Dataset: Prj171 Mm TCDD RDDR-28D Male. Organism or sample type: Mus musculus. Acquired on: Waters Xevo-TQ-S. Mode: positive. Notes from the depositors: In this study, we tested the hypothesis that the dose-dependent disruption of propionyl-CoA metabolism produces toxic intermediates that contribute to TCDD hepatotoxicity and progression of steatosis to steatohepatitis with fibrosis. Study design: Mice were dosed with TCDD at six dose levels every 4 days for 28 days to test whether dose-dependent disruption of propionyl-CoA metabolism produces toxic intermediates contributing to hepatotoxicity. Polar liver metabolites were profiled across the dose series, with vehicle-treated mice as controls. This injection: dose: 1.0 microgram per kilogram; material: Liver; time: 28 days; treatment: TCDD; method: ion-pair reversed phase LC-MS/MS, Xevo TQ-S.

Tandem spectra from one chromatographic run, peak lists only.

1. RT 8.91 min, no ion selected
150.100(100)
156.100(36)
194.000(65)

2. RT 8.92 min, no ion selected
150.100(100)
156.100(20)
194.000(36)

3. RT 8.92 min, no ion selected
150.100(100)
156.100(27)
194.000(71)
208.000(7)

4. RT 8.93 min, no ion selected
150.100(100)
156.100(21)
194.000(60)
208.000(9)

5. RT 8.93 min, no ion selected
150.100(100)
156.100(31)
194.000(71)
208.000(7)

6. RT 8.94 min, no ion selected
150.100(100)
156.100(31)
194.000(84)

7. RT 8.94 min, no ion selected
150.100(95)
156.100(21)
194.000(100)

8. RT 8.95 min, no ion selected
150.100(100)
156.100(22)
194.000(69)
208.000(6)

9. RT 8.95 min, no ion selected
150.100(100)
156.100(22)
194.000(86)
208.000(3)

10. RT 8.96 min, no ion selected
150.100(100)
156.100(23)
194.000(84)

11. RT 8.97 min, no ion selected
150.100(100)
156.100(32)
194.000(63)

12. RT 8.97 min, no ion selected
150.100(100)
156.100(16)
194.000(61)
208.000(3)
